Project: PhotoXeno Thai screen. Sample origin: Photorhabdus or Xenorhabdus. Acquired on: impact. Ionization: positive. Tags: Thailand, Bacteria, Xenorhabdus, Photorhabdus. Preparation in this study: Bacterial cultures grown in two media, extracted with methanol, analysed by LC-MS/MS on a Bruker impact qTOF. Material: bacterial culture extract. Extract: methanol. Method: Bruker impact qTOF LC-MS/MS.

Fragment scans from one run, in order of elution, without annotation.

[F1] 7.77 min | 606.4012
100.110 13
102.066 74
111.071 6
114.090 14
115.074 4
117.090 11
118.067 14
124.080 61
131.069 6
133.085 100
134.091 4
142.085 24
144.077 13
146.093 34
155.099 14
166.090 8
168.107 7
177.112 33
188.103 7
190.120 5
196.134 3
210.115 3
210.149 5
217.137 17
221.138 9
232.130 4
245.134 11
255.171 5
259.148 3
358.216 20
359.217 5
372.231 23
373.235 4
374.243 4
485.316 13

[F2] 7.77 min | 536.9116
100.111 100
101.114 5
102.066 33
112.086 7
114.090 15
124.080 22
128.106 23
133.085 35
142.086 17
144.076 7
146.094 11
155.098 7
156.101 27
166.089 3
168.106 3
177.113 11
185.166 4
199.180 5
210.149 5
213.159 6
224.164 12
225.170 5
227.175 6
239.186 4
241.192 6
290.725 3
297.735 4
340.259 13
341.262 3
354.275 19
355.278 4
368.290 9
417.825 4
467.358 4
481.374 7
495.390 5

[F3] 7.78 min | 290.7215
95.086 5
98.095 3
100.073 4
100.111 100
101.114 9
105.069 21
107.084 3
114.090 20
115.038 3
123.080 3
123.117 3
128.105 7
129.103 7
141.103 3
143.061 4
145.132 3
147.111 3
150.125 4
152.074 4
152.945 4
156.040 3
164.148 4
176.018 3
182.115 4
182.151 3
196.134 7
199.009 4
199.176 3
211.144 11
211.981 3
239.117 3

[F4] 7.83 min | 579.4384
100.111 41
102.066 70
111.072 7
112.085 6
114.090 8
117.090 9
124.080 64
131.070 6
133.085 100
142.086 21
144.077 12
146.093 45
155.099 33
156.102 14
166.091 9
168.107 16
177.112 46
185.165 9
188.103 8
190.120 9
199.125 13
210.149 7
213.159 11
221.138 18
227.175 10
239.186 6
265.165 6
326.244 35
327.247 16
340.259 60
341.262 14
354.275 20
453.343 11
454.346 7
460.351 9
467.359 20

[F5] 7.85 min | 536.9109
100.111 90
102.066 82
112.086 12
117.090 11
124.080 74
128.105 13
131.069 9
133.085 100
142.086 19
144.075 9
146.093 46
155.099 26
156.101 29
166.089 10
168.107 18
177.112 43
190.119 8
199.124 11
213.196 9
221.138 21
224.163 16
227.176 20
239.188 22
241.191 14
297.733 12
340.260 37
341.263 9
354.275 89
355.279 24
368.291 24
417.826 31
418.327 16
467.359 15
481.375 42
481.876 9
482.378 11

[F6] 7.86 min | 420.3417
95.084 8
100.111 7
109.100 5
114.090 6
118.065 4
126.091 5
128.107 4
142.086 12
149.023 4
150.130 4
156.101 4
175.086 15
185.165 5
196.133 14
213.160 9
220.168 45
227.175 4
276.710 68
277.211 25
277.714 4
288.171 8
326.243 43
327.248 7
333.251 49
333.754 21
340.259 4
374.815 7
380.816 7
389.327 25
389.829 13
393.822 10
402.826 7
403.328 6
411.340 100
411.841 59
412.343 16

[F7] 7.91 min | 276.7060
100.075 4
101.106 7
114.090 68
115.055 4
115.096 5
129.103 10
130.086 8
142.040 6
142.085 10
147.112 6
150.129 100
151.003 4
154.122 5
164.128 8
182.118 9
185.165 57
186.171 4
191.084 10
192.094 31
196.133 31
197.130 5
202.080 4
203.087 11
205.101 15
206.171 4
208.087 7
213.159 46
214.162 12
219.079 3
220.088 56
220.168 7
235.112 12
236.082 19
237.084 5
241.156 4
258.182 18

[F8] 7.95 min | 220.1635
96.994 10
103.053 30
105.068 100
114.091 14
115.053 13
119.046 12
128.063 13
132.053 13
134.955 16
135.043 10
146.120 11
147.022 10
147.115 12
150.131 17
150.956 10
158.035 13
162.035 10
163.146 13
165.069 21
165.136 11
166.079 11
174.981 12
178.078 33
179.058 11
181.111 10
181.129 10
185.163 21
191.085 68
192.093 58
193.101 19
196.131 13
198.228 15
202.077 21
203.086 44
213.163 13
217.104 11

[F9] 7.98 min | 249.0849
95.083 12
98.058 10
103.053 100
105.035 21
105.069 10
115.053 23
120.080 25
125.022 10
128.050 9
133.015 11
135.095 8
144.044 63
147.112 10
150.982 10
152.060 10
154.074 23
161.118 9
163.006 15
165.019 9
165.070 60
166.078 21
168.087 10
174.000 56
176.994 9
178.078 10
178.094 12
179.089 11
180.094 11
181.100 33
182.105 9
190.078 8
192.009 14
205.989 33
223.998 11
230.064 12
237.057 14

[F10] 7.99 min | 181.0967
97.989 3
102.046 6
103.053 82
104.056 6
105.043 12
113.963 8
115.053 9
141.070 9
152.061 5
153.072 4
164.063 3
165.070 100
166.076 47
178.079 30
179.087 8

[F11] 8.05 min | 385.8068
100.111 92
114.091 7
118.064 15
122.096 8
126.055 11
129.102 13
136.974 18
142.085 12
144.064 20
150.129 7
157.077 10
175.088 29
185.165 16
196.134 7
197.136 6
210.148 6
213.160 20
214.987 8
220.168 39
221.164 11
224.163 8
227.175 12
230.960 10
234.184 15
241.191 12
276.712 8
277.212 7
297.734 16
298.234 9
326.244 100
326.744 21
327.248 18
340.261 9
354.275 22
355.278 7
370.263 7

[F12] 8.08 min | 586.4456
100.111 60
102.066 29
114.091 8
117.090 6
124.080 32
128.107 8
133.085 46
142.085 25
144.077 10
146.093 16
155.099 13
156.101 20
166.091 7
168.108 7
177.112 22
188.103 7
210.149 9
213.160 16
221.140 7
224.164 9
225.171 6
227.175 14
239.187 6
241.192 7
326.244 21
340.259 100
341.262 17
354.275 43
355.280 8
368.291 9
453.342 6
467.359 40
468.362 9
474.369 6
481.376 16
530.910 6

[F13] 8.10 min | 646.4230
99.080 4
102.066 70
110.059 7
111.072 6
113.059 4
115.075 4
117.090 10
124.080 68
128.070 8
130.087 6
131.070 7
133.086 100
134.088 5
144.076 18
146.093 33
155.099 18
166.090 18
168.108 14
177.113 45
188.104 8
190.120 5
199.126 8
210.116 6
221.139 9
225.123 13
254.143 4
255.134 11
273.145 8
310.272 9
562.385 12
574.386 5
592.397 20
593.394 5
610.405 6
628.416 7
646.427 18

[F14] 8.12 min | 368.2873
95.084 8
100.036 7
100.111 100
101.114 10
105.034 7
110.105 6
119.098 6
121.103 5
123.009 5
128.107 6
129.101 21
130.064 11
130.084 7
130.103 6
133.079 5
142.083 7
144.045 35
159.093 5
169.173 5
171.153 5
185.164 11
191.088 6
192.077 5
197.941 5
199.178 10
206.107 5
210.151 5
213.160 7
213.199 6
227.175 6
240.146 5
242.185 6
260.199 6
298.956 5
326.242 5
326.278 5

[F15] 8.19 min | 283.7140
100.111 100
101.114 11
105.033 3
114.090 26
115.054 3
142.085 7
150.129 28
157.138 18
182.117 5
185.165 25
191.086 6
192.094 26
193.097 4
196.131 11
199.181 9
202.078 4
203.085 11
204.091 5
205.102 18
210.148 8
213.161 20
214.163 6
220.088 75
221.093 15
227.174 10
231.080 4
235.113 9
236.115 3

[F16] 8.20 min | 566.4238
99.079 4
100.111 12
102.066 71
111.072 3
114.092 4
115.074 7
117.090 8
124.080 60
131.069 6
133.085 100
134.088 4
142.087 6
144.076 13
146.093 27
155.099 14
156.101 7
166.089 9
168.107 6
177.112 29
185.164 8
188.102 6
190.120 4
196.133 15
199.126 3
210.148 37
211.153 6
213.160 12
221.138 5
227.175 5
326.243 42
327.246 10
340.259 21
341.263 4
453.344 14
454.347 3
566.427 18

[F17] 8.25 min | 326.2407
95.072 14
95.084 29
100.077 16
101.078 10
105.067 14
109.103 13
114.089 24
115.108 9
116.113 11
128.071 14
129.100 25
130.064 12
137.922 19
142.083 14
147.112 16
151.950 13
152.946 62
154.947 13
158.082 9
167.001 12
185.165 100
186.169 16
189.075 8
208.059 9
209.022 9
213.159 53
214.161 26
222.092 11
238.109 10
240.110 12
249.035 8
253.147 10
257.202 9
264.147 8
271.172 12
326.240 20

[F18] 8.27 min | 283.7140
100.111 12
104.048 6
115.053 6
117.069 17
118.066 4
146.059 6
150.129 5
174.055 31
175.058 6
188.071 5
189.078 47
190.081 13
192.094 8
203.085 13
204.091 5
205.100 10
220.089 16
220.112 44
221.116 11
230.096 8
248.107 100
249.111 27
250.114 3
280.133 37
281.136 11

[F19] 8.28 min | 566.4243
99.079 4
100.110 10
102.066 87
111.072 9
113.059 5
114.090 5
115.074 7
117.090 15
124.080 60
128.106 7
131.069 5
133.085 100
142.085 7
144.077 16
146.093 29
155.099 13
156.100 6
166.090 10
168.107 13
177.112 33
178.113 5
185.166 5
188.102 10
190.120 5
196.134 5
199.126 4
210.117 6
210.149 28
211.153 5
213.161 9
221.139 7
326.244 30
327.247 6
439.327 6
453.343 4
566.427 10

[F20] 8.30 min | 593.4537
99.079 9
100.111 31
102.066 59
115.074 6
117.090 13
124.080 62
131.070 7
133.085 100
134.088 6
142.086 6
144.076 16
146.093 34
155.098 22
156.101 14
166.090 12
168.107 17
177.112 46
188.103 12
190.119 9
199.125 11
210.116 8
210.149 5
221.138 16
224.164 6
227.175 7
232.129 7
243.151 5
265.164 6
340.260 32
341.262 6
354.275 36
355.279 6
368.291 10
467.359 9
481.375 12
482.377 5

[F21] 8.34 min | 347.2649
100.111 100
101.114 9
105.069 8
114.091 11
122.096 5
128.106 3
129.103 6
142.086 9
150.129 23
156.102 7
157.137 4
164.125 5
164.144 4
185.164 12
196.132 10
210.147 13
213.159 11
220.167 20
227.176 20
234.183 10
235.180 10
241.190 3
249.196 4
283.719 10
284.222 5
290.725 5
326.244 45
327.247 14
340.261 12

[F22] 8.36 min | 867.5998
100.111 42
101.114 3
102.066 5
133.085 7
142.086 6
156.102 4
177.112 4
185.165 5
196.133 9
199.181 7
210.149 23
211.153 4
213.160 11
224.164 8
227.175 14
241.192 4
326.244 47
327.247 10
340.259 100
341.263 15
342.266 3
354.275 45
355.278 11
453.343 44
454.347 14
467.359 38
468.364 11
580.442 29
581.445 9
693.526 15
694.530 9

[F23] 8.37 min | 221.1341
95.100 9
96.932 13
97.966 15
101.003 9
101.919 9
104.007 9
105.072 16
107.000 10
107.049 12
107.087 9
109.100 11
115.053 10
117.016 10
117.068 11
118.923 9
120.938 15
121.939 9
129.050 11
132.065 13
132.935 9
134.955 46
150.950 10
151.922 11
158.964 12
160.077 13
161.093 15
163.051 19
173.058 10
178.000 12
178.131 9
178.947 15
180.087 10
190.076 18
191.086 100
192.091 34
204.095 10

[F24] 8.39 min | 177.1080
95.062 10
96.058 20
96.074 12
98.994 15
99.989 19
100.021 13
100.075 18
101.002 100
103.053 65
106.999 18
110.058 18
115.054 27
116.003 16
117.066 21
118.067 24
118.923 17
119.070 20
119.091 21
123.054 13
123.090 11
124.006 11
128.063 12
129.067 24
130.040 13
130.064 50
132.955 14
133.066 16
133.087 13
136.023 11
136.074 14
137.046 15
153.070 12
153.104 14
165.083 12
166.071 17
174.071 14

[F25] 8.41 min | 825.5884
99.079 10
100.111 13
102.066 43
113.059 9
115.075 9
117.090 17
124.080 26
131.070 11
133.085 100
144.076 30
146.093 34
155.099 15
166.089 18
168.108 10
177.112 48
188.105 13
190.120 11
196.133 11
210.149 9
213.160 9
221.136 15
227.172 10
312.229 13
326.246 48
327.244 11
340.260 18
341.258 8
354.273 15
412.214 8
434.193 13
439.328 31
440.331 8
453.343 11
467.361 12
552.411 11
580.444 9

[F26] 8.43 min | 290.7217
100.111 100
101.114 5
114.090 5
128.105 7
131.049 4
152.946 3
157.137 6
164.146 7
172.025 13
185.162 8
199.182 4
211.143 8
213.160 8
224.165 4
227.177 5
288.291 4

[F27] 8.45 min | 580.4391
99.079 7
100.111 27
102.066 75
111.071 7
113.059 6
114.091 4
115.075 6
117.090 11
124.080 60
131.070 6
133.085 100
134.088 6
142.086 5
144.076 12
146.093 28
155.099 11
156.101 6
166.090 16
168.107 8
177.112 34
185.167 4
188.104 9
190.120 8
196.133 4
199.125 4
210.115 5
210.149 26
211.151 5
213.160 8
221.137 6
224.164 5
340.259 26
341.262 6
354.274 4
467.358 7
580.442 10

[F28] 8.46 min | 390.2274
100.111 4
105.069 4
114.090 49
142.086 27
150.129 39
164.126 4
166.053 6
182.117 4
185.165 35
196.133 51
197.136 6
206.169 3
213.160 39
214.163 4
220.167 73
227.176 4
235.180 26
255.171 4
276.710 29
277.211 7
308.223 6
326.243 100
327.246 16

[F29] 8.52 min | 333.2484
114.090 5
142.086 5
150.130 5
185.164 4
196.134 6
213.159 4
220.168 16
239.027 12
276.710 6
317.074 100
318.078 21
319.074 3
326.244 18

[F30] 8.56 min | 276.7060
103.054 5
105.031 4
105.068 5
109.098 5
115.053 5
122.094 4
127.053 4
129.070 4
144.044 4
151.112 4
165.935 4
166.054 6
170.125 3
171.154 3
174.060 3
178.077 3
180.099 3
181.075 4
191.087 7
192.093 33
193.101 4
196.100 3
197.130 15
202.074 5
203.085 23
204.094 4
205.101 16
220.088 100
227.090 3
235.111 14
240.168 3
248.104 4
251.060 3
263.112 5
273.172 3
275.193 3
